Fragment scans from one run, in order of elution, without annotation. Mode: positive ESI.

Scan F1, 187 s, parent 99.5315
88.0246(1000);
87.0039(742);
79.0173(688);
98.0251(559);
97.0257(247);
97.9936(140)

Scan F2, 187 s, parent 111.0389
87.0048(1000);
88.0219(934);
97.0293(695);
100.0313(470);
111.0406(444);
97.0120(417);
91.0250(397);
99.0158(384);
79.0171(364);
90.0054(311);
89.8885(192);
105.0175(185);
102.9879(139);
106.0325(126)

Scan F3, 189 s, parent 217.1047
217.1043(1000);
143.0399(237);
183.0553(205);
153.9354(189);
195.0428(189);
155.1242(180);
158.0799(180);
177.1190(180);
182.0828(177);
184.1059(173);
189.9899(170);
192.0397(170);
158.9961(161);
160.9939(158)

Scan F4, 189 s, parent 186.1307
162.0095(1000);
186.1313(939);
97.9956(786);
126.0318(775);
128.1094(755);
174.0604(643);
77.0049(623);
127.0965(612);
129.0224(592);
125.0983(571);
184.0924(551);
78.8778(541);
163.1118(541);
99.0613(510)

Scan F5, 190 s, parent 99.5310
97.0275(1000);
96.0101(673);
80.9394(561);
88.9504(469)

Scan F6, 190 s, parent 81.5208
79.0185(1000);
79.5189(565)

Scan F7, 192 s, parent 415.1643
415.1604(1000);
245.0681(894);
227.0589(766);
412.7847(734);
109.8955(724);
208.1313(724);
314.1027(691);
357.1203(638);
301.1764(627);
204.9625(606);
319.1972(596);
386.0551(596);
209.0488(585);
263.0809(564)

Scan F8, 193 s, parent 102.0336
88.0229(1000);
79.0173(792);
97.0288(567);
91.0298(240);
89.0198(144);
75.0099(133);
85.0268(109);
84.9590(107);
90.0168(101);
102.0317(84);
87.9575(49)

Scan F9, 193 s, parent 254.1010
172.0946(1000);
254.0977(560);
201.1013(230);
231.1353(213);
131.0720(210);
244.0265(200);
212.9402(197);
151.9756(187);
169.0321(177);
197.0478(177);
173.0938(167);
195.9609(167);
230.0334(160);
223.0641(157)

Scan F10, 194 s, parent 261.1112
261.1128(1000);
245.0744(190);
144.0165(113);
240.0643(113);
99.0000(108);
184.9864(105);
184.1221(103);
203.0061(101);
231.0961(101);
244.0607(101);
218.1768(96);
109.0987(93);
172.0961(89);
207.1372(89)

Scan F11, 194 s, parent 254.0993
239.1433(1000);
254.0990(939);
172.0955(544);
195.0769(378);
242.0955(311);
246.1212(300);
171.9866(294);
212.0997(289);
153.0905(283);
194.0718(283);
213.0012(278);
149.1288(261);
196.0027(261);
209.0991(261)

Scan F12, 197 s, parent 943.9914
943.9976(1000);
317.1229(688);
453.5572(613);
321.1684(585);
387.8623(566);
871.1282(547);
941.9854(547);
703.0784(528);
528.9838(500);
230.0909(490);
423.0025(490);
836.0168(490);
412.4458(472);
539.2209(472)

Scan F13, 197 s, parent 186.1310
163.1148(1000);
143.9980(705);
164.1134(607);
162.0062(561);
145.1041(543);
145.0683(405);
152.0469(382);
114.9782(370);
181.1267(364);
127.1123(318);
127.0921(312);
95.9731(306);
163.9454(306);
167.0093(306)

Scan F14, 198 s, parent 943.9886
943.9863(1000);
572.3408(667);
464.0543(530);
285.0641(500);
337.1282(470);
803.3397(424);
527.5168(402);
825.8268(402);
263.1849(394);
385.1846(394);
758.9897(394);
767.4758(386);
303.0254(379);
533.5984(379)

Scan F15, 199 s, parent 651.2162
337.1075(1000);
306.0508(354);
237.0642(323);
578.0818(314);
305.0048(305);
247.1486(296);
338.1040(257);
330.0184(243);
311.1430(239);
592.9713(239);
225.1328(234);
335.1525(234);
395.4836(234);
205.1306(230)

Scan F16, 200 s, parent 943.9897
943.9890(1000);
397.9980(591);
727.5422(574);
142.0595(565);
557.9863(530);
462.8555(522);
195.0185(513);
253.0057(513);
784.4777(504);
582.6219(487);
661.5157(487);
750.0057(487);
173.1017(469);
647.4016(452)

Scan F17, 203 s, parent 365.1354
365.1365(1000);
112.9911(184);
212.0300(175);
141.0540(161);
275.0789(158);
301.0036(158);
321.0466(155);
202.0128(152);
133.9624(144);
319.1613(141);
223.1737(138);
229.0701(135);
139.9817(132);
160.9913(132)

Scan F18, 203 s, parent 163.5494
139.9831(1000);
140.0570(815);
142.0665(548);
146.0419(524);
105.0642(516);
123.0982(443);
105.0337(419);
123.0563(403);
106.0345(379);
151.0675(363);
128.8800(315);
97.9918(307);
127.9360(282);
123.9622(266)

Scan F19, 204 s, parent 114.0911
114.0925(1000);
83.0076(224)

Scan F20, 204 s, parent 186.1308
186.1331(1000);
163.1143(759);
181.1240(529);
164.1140(471);
146.1092(390);
143.9985(348);
183.0685(326);
116.9971(321);
169.1199(321);
105.0349(310);
139.1455(305);
141.0895(305);
75.0253(300);
117.0702(294)

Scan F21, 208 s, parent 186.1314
163.1132(1000);
181.1222(580);
162.0095(535);
143.9974(510);
145.1028(475);
169.0916(470);
186.1320(460);
105.0338(380);
106.0981(350);
135.0371(345);
183.1044(330);
148.9783(325);
115.0378(320);
142.0832(320)

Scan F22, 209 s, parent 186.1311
186.1305(1000);
164.1159(903);
163.1189(777);
145.1027(600);
127.0930(571);
84.9597(537);
143.9973(491);
162.0113(469);
181.1258(371);
175.0296(349);
163.9630(343);
101.0520(332);
133.8660(332);
139.9771(332)

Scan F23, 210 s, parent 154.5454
105.0345(1000);
132.0366(742);
101.0001(699);
145.0165(667);
125.0272(495);
118.0036(473);
138.8292(237);
152.0762(237);
135.9419(161)

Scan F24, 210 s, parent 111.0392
99.0131(1000);
87.0018(775);
88.0233(674);
100.0114(562);
99.0276(528);
97.0336(483);
87.0462(404)

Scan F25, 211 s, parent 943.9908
943.9817(1000);
409.0605(540);
889.8993(468);
428.8901(460);
101.0580(446);
476.2536(432);
479.8659(425);
157.1089(396);
706.8043(396);
218.9733(381);
535.0823(374);
578.7747(360);
340.1939(353);
451.5475(345)

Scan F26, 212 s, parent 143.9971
125.9863(1000);
84.9615(860);
122.0201(785);
125.0987(785);
102.9697(699);
133.0462(688);
132.0754(613);
75.0254(538);
131.9635(473);
103.0847(452);
104.0113(441);
116.9972(419);
101.0200(387)

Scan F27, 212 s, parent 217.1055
217.1057(1000);
123.0807(170);
178.0652(170);
196.0945(170);
105.0334(165);
194.9476(142);
207.0313(124);
176.0780(122);
197.0059(119);
199.0932(114);
207.1371(112);
207.0542(109);
146.9781(107);
174.9533(104)

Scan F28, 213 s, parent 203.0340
143.9977(1000);
197.0031(301);
184.0788(253);
163.0452(249);
97.9888(245);
188.1255(240);
160.0608(236);
162.0063(231);
176.0173(231);
198.1405(227);
200.0994(227);
130.0633(218);
160.9701(218);
171.0647(218)

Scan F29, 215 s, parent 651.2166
337.1044(1000);
338.0978(270);
326.0789(220);
562.0799(217);
207.1258(211);
157.0873(208);
450.5261(208);
622.4844(189);
518.0478(186);
167.1042(183);
279.1402(183);
460.0540(183);
521.9741(177);
563.9999(174)

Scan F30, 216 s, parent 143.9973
122.0218(1000);
125.9896(667);
84.9584(538);
97.0277(473);
143.9968(393);
128.0846(371);
123.8871(333);
120.9789(263);
141.0542(263);
134.0132(237);
105.0745(226);
127.0920(183);
125.1006(161)

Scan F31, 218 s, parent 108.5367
79.0208(1000);
106.0284(919);
97.0296(865);
97.9928(838);
98.9861(771);
87.0035(622);
102.1180(270);
100.8602(176)

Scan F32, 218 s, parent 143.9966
84.9608(1000);
121.9653(939);
102.9737(918);
97.1041(827);
128.0666(653);
119.9619(643);
127.0673(602);
104.0123(592);
110.0351(592);
132.0754(571);
125.9871(561);
122.0185(531);
134.0638(531);
101.0260(469)

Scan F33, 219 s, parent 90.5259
88.0238(1000);
79.0175(536);
87.0035(127);
88.0638(66);
76.9543(44)

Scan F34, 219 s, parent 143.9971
84.9586(1000);
104.0073(982);
103.0747(604);
101.0360(595);
125.0951(541);
131.9635(514);
101.0700(504);
97.9937(441);
126.9912(432);
138.0549(423);
103.9546(406);
121.9642(396);
141.9576(324);
143.9974(243)

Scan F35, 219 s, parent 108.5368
98.0153(1000);
77.9991(863);
87.0038(822);
97.0297(808);
82.0126(767);
97.9858(753)

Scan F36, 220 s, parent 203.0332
143.9961(1000);
180.0202(514);
162.0053(491);
170.9841(389);
197.0171(371);
178.9907(354);
180.9872(343);
82.0252(337);
181.0621(337);
178.0066(320);
179.1144(309);
178.9521(297);
97.1002(292);
119.9511(292)

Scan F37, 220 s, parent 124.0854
124.0892(1000);
82.0288(304);
91.0269(267);
113.0335(258);
109.0219(212);
106.9188(198);
111.0364(147)

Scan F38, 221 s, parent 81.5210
79.0168(1000)

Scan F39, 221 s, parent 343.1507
163.0761(1000);
266.1215(600);
107.0854(579);
231.9189(557);
323.0556(557);
178.0596(529);
210.8737(486);
333.1388(479);
164.0797(457);
131.0041(450);
305.1330(428);
127.0785(400);
105.0319(393);
97.0316(379)

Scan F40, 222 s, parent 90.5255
88.0254(1000);
79.0163(781);
86.9404(211)

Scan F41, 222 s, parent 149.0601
149.0616(1000);
139.0565(310);
76.9892(214);
98.9762(203);
105.0296(199);
123.9933(196);
144.0593(181);
100.0233(159);
90.9738(148);
109.0488(122);
131.9269(111);
88.0115(96)

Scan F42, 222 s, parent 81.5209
79.0195(1000);
78.8212(171)

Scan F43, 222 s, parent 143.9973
121.9669(1000);
143.9971(940);
84.9599(575);
142.0358(401);
115.0398(395);
80.9930(353);
122.0169(299);
131.0446(293);
132.0457(251);
131.9634(228);
134.0109(192)

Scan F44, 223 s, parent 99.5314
97.0294(1000);
82.0144(660);
88.0202(660);
87.0054(521);
79.0156(170);
88.0937(160)

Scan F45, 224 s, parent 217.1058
217.1058(1000);
105.0327(312);
206.0969(281);
197.0199(260);
187.0798(243);
97.9936(219);
193.0743(209);
170.0599(195);
130.9514(168);
143.9926(158);
179.0053(158);
128.9840(147);
189.0565(147);
196.0388(134)

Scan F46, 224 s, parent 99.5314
97.0296(1000);
88.0252(410);
79.0156(360);
82.0144(286);
80.0155(261)

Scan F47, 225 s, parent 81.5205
79.0185(1000);
79.1269(153)

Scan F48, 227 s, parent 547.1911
337.1062(1000);
233.0800(291);
258.0654(272);
215.1042(261);
190.9558(250);
466.0906(232);
534.0207(224);
350.1783(217);
338.0953(213);
115.9587(210);
178.9974(206);
447.1268(206);
489.2932(206);
508.1580(206)

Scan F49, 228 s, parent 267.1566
267.1559(1000);
253.0502(224);
203.1195(179);
229.0997(173);
152.0812(168);
249.1575(168);
99.1168(162);
186.1074(162);
208.0167(162);
231.1446(159);
209.1279(148);
207.1059(142);
93.0680(139);
136.0510(139)

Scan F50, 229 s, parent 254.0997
172.0969(1000);
195.0976(696);
254.1013(516);
163.0700(375);
225.0672(375);
173.1001(342);
239.0397(293);
97.9918(288);
143.0662(272);
133.0851(261);
163.0936(261);
221.0556(255);
196.9950(250);
234.9568(239)

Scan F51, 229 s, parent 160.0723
118.0318(1000);
140.0173(971);
125.9627(853);
97.9760(838);
149.0537(824);
139.0520(794);
137.0570(735);
117.0425(647);
141.9600(632);
101.9535(309)

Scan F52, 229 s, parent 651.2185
337.1026(1000);
233.0954(208);
331.2163(200);
338.1032(194);
344.9560(172);
531.1489(169);
220.1490(166);
509.0955(166);
421.0542(163);
465.4903(163);
508.1494(161);
178.9975(158);
542.6611(155);
582.9345(155)

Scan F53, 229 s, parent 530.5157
519.5016(1000);
519.0078(757);
447.8211(673);
444.7299(664);
428.1951(645);
377.1075(607);
520.0323(580);
234.0221(570);
465.2544(551);
241.9967(542);
494.3199(542);
520.0204(533);
323.2275(523);
153.0586(514)

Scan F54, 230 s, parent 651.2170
337.1057(1000);
460.2714(333);
325.0743(315);
480.4369(285);
369.1422(277);
358.0499(247);
594.9964(247);
593.5231(240);
200.1241(236);
596.0881(229);
488.5063(225);
238.1428(221);
297.9830(217);
416.0590(210)

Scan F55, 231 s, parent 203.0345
143.9985(1000);
119.9271(700);
107.0011(690);
97.9937(600);
180.0816(590);
150.1016(570);
199.0372(560);
180.0118(540);
162.0278(520);
184.0438(520);
162.0097(510);
101.9474(500);
133.0690(500);
178.9947(490)

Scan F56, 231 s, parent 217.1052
217.1069(1000);
195.0546(545);
105.0353(368);
184.0869(332);
158.0838(318);
107.0504(282);
201.1181(264);
197.0143(259);
149.0583(227);
145.1017(218);
115.9950(209);
141.0565(209);
135.0024(182);
176.9867(182)

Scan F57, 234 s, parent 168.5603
149.9701(1000);
111.0469(553);
145.0562(512);
153.1003(504);
107.9595(463);
157.0517(439);
85.0654(423);
105.0338(423);
167.0579(423);
163.0351(406);
104.0702(366);
129.0269(366);
125.9916(358);
146.0325(333)

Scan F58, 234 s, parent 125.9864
84.9592(1000);
111.9980(647);
114.0377(598);
112.0359(574);
81.9316(508);
98.8991(459);
88.9560(402);
97.9936(394);
125.9829(287)

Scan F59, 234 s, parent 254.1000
172.0986(1000);
254.0966(722);
127.8709(443);
117.9950(386);
128.9840(386);
231.0538(367);
87.0415(361);
235.1059(354);
239.1563(335);
247.0953(335);
237.0426(323);
106.0407(316);
167.1042(310);
196.9781(310)

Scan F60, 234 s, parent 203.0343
143.9969(1000);
180.0172(468);
101.9534(423);
160.9929(417);
133.1033(397);
136.0950(397);
159.0638(391);
84.9609(365);
180.1216(365);
181.0380(365);
181.0808(359);
155.9796(327);
102.9717(321);
163.1113(308)

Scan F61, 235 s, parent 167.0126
125.9844(1000);
144.0020(850);
105.0347(762);
163.0244(626);
147.0481(510);
84.9604(449);
143.9759(442);
144.9581(367);
145.0514(361);
102.9710(354);
126.9889(347);
123.1204(340);
145.0035(333);
125.1050(320)

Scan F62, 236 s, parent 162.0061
162.0064(1000);
139.9825(844);
143.9964(780);
137.0554(581);
137.9872(409);
140.0595(393);
160.0760(344);
147.0409(339);
121.9723(333);
105.0297(328);
92.0274(323);
149.0626(317);
151.0631(312);
144.0236(280)

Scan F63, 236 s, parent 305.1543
305.1561(1000);
303.1459(849);
185.0567(837);
295.0866(826);
245.0743(779);
197.0311(744);
219.0676(721);
295.0593(709);
162.0085(698);
100.1208(674);
237.0610(651);
252.9204(640);
102.0297(616);
181.0468(570)

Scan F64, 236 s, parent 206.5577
143.9974(1000);
105.0440(559);
185.0864(559);
182.0024(525);
195.1185(517);
105.0297(491);
166.1008(483);
176.0649(466);
145.1089(441);
158.0174(398);
191.1619(381);
100.9881(373);
125.9890(347);
160.9852(347)

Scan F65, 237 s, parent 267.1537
93.0776(1000);
186.1186(846);
105.0319(798);
112.0192(714);
156.9921(714);
188.1503(714);
180.0151(703);
217.0127(679);
134.9425(667);
225.9958(667);
165.1645(619);
261.0381(607);
265.1607(607);
207.0516(596)

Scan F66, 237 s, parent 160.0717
103.0405(1000);
141.0921(808);
149.9873(636);
141.9612(626);
113.9699(586);
139.0520(576);
148.0602(535);
143.1114(525);
118.0319(505);
116.9608(455);
125.0251(404);
154.9139(242)

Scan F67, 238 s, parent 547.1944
337.1069(1000);
386.9544(513);
233.0758(487);
428.7961(455);
330.2064(449);
177.1192(429);
517.1887(417);
366.9456(410);
250.9609(404);
320.1715(397);
169.9901(391);
527.4942(385);
196.1142(378);
272.1001(372)

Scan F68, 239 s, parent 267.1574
267.1576(1000);
227.0700(279);
215.9625(274);
183.0447(252);
240.1014(252);
101.0581(243);
173.9425(243);
221.0526(234);
251.2097(234);
225.1089(230);
198.0092(226);
105.0318(217);
243.1021(217);
186.1160(208)

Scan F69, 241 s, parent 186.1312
163.1149(1000);
186.1294(472);
127.0933(415);
181.1285(184);
145.1054(146);
128.9501(126);
164.1180(126);
143.9957(99);
80.0920(97);
95.0164(97);
83.0892(86);
84.9599(85);
150.0504(85);
182.1247(83)

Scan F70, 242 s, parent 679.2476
365.1309(1000);
337.1109(512);
391.2405(466);
412.2153(419);
610.3462(408);
505.0746(402);
617.3705(396);
597.8951(391);
415.2564(368);
397.0110(356);
303.6762(345);
353.4113(339);
583.5197(328);
635.6033(322)

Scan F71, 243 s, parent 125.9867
84.9594(1000);
124.0532(325);
95.0520(313);
101.9855(289);
97.9720(253);
102.0317(30)

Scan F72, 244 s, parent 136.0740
136.0729(1000);
124.9916(324);
133.0552(282);
124.0520(273);
92.0141(250);
110.0289(222);
104.0316(213);
127.9834(213);
120.0818(185);
104.0154(157)

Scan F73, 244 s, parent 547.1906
337.1056(1000);
115.9630(281);
450.0661(206);
191.0602(203);
533.0242(203);
233.0757(195);
527.0015(186);
97.0708(181);
281.0067(175);
266.9460(169);
509.1489(158);
244.0918(155);
282.8494(155);
499.0651(155)

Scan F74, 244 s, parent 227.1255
211.0975(1000);
149.0586(806);
227.1266(674);
127.1135(612);
216.1318(566);
105.0344(535);
114.0911(504);
128.0756(504);
162.0086(496);
218.0887(481);
224.0749(481);
224.0332(450);
165.0851(442);
210.1469(442)

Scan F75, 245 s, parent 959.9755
959.9663(1000);
545.4664(706);
879.4742(643);
544.2830(616);
842.3573(571);
382.0458(562);
765.9340(554);
141.0896(544);
746.5849(536);
778.4420(527);
270.0801(518);
447.1436(509);
189.0156(500);
550.3295(500)

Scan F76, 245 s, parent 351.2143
351.2161(1000);
109.1029(564);
296.9783(539);
113.1350(530);
231.0447(521);
213.0795(496);
333.3059(496);
179.0020(487);
215.0255(487);
331.2148(461);
347.0749(461);
197.0590(444);
268.9181(436);
270.9924(436)

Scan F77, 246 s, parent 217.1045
217.1048(1000);
195.1270(184);
173.1149(177);
177.1351(152);
135.9652(150);
142.0478(142);
189.9654(133);
181.0168(123);
207.0515(103);
106.0388(101);
186.0860(101);
97.9898(98);
101.0621(93);
197.0145(86)

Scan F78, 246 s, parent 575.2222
337.1071(1000);
365.1333(499);
261.1088(481);
338.1063(240);
565.7628(229);
365.1785(214);
383.1700(214);
362.0793(193);
249.1123(178);
454.2221(175);
262.1281(157);
429.0430(154);
375.0100(148);
235.0878(145)

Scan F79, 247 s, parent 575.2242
337.1070(1000);
365.1389(586);
261.1101(564);
338.1085(463);
376.9261(330);
336.0559(308);
491.7023(291);
225.0702(278);
357.2080(264);
419.1554(264);
503.0620(264);
170.0497(256);
337.1441(251);
366.1386(251)

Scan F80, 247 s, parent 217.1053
217.1049(1000);
145.0875(269);
158.0826(269);
101.0242(237);
178.9970(233);
93.0718(229);
214.0414(229);
105.0323(212);
176.9526(212);
159.9931(196);
195.0524(192);
174.0763(184);
97.9878(180);
215.0199(180)

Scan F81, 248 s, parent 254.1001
254.1032(1000);
172.0953(887);
153.1275(696);
165.1184(696);
163.0766(574);
231.0932(548);
194.0013(539);
196.0947(522);
252.0676(522);
195.9110(513);
160.1842(478);
87.0444(461);
154.0194(461);
238.1461(452)

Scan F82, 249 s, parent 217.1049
217.1049(1000);
105.0318(401);
179.0081(259);
195.0491(183);
117.0547(147);
193.0911(144);
121.0643(137);
215.0210(132);
158.0836(115);
97.9898(112);
170.9843(110);
194.0758(100);
205.8146(100);
192.9971(95)

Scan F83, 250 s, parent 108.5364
97.0303(1000);
87.0029(759);
106.0326(696);
86.0050(316);
100.8723(139)

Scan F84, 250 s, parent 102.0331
88.0232(1000);
79.0172(740);
97.0298(458);
100.0322(277);
102.0338(217);
89.0273(107);
91.0261(94);
99.0238(90);
78.9485(80);
88.9223(69)

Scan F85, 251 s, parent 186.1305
163.1171(1000);
143.9958(675);
162.0061(576);
186.1294(510);
105.0338(464);
125.9604(437);
145.9268(430);
145.1090(404);
99.0653(397);
173.1253(397);
181.1210(391);
174.0710(371);
175.0113(371);
181.0082(371)

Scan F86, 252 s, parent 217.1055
217.1051(1000);
105.0318(385);
195.0342(201);
87.0481(195);
106.0408(189);
199.0456(187);
192.9915(184);
165.0034(181);
158.0825(169);
84.9591(163);
133.9673(155);
157.1190(149);
194.9992(140);
129.9749(137)

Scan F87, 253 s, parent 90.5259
88.0230(1000);
79.0187(633);
87.0072(293);
81.1094(262)

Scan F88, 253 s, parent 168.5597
105.0331(1000);
155.0499(414);
126.9531(354);
158.0749(348);
167.0528(303);
126.9818(288);
166.0572(278);
167.0194(273);
81.0682(268);
109.0987(268);
115.0079(217);
151.0042(192);
165.0263(192);
149.9628(162)

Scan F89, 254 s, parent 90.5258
79.0182(1000);
88.0239(720);
90.5243(667);
80.6356(249);
88.6881(206);
79.2774(159)

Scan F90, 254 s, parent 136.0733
136.0730(1000);
116.0379(254);
133.0542(237);
126.0407(201);
118.0447(163)

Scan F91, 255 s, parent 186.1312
163.1149(1000);
84.9645(703);
145.1065(562);
155.0583(562);
175.9989(555);
88.0750(531);
164.1132(484);
146.0324(477);
186.1328(469);
143.9959(430);
180.0241(422);
147.1156(414);
130.9832(406);
165.1106(406)

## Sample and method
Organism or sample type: Homo sapiens
Mass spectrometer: maXis (Bruker Daltonics maXis series)
Preparation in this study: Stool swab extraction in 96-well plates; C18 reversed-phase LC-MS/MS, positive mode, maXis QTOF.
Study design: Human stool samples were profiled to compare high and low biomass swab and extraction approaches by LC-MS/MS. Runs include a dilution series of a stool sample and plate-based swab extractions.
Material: human stool
Study: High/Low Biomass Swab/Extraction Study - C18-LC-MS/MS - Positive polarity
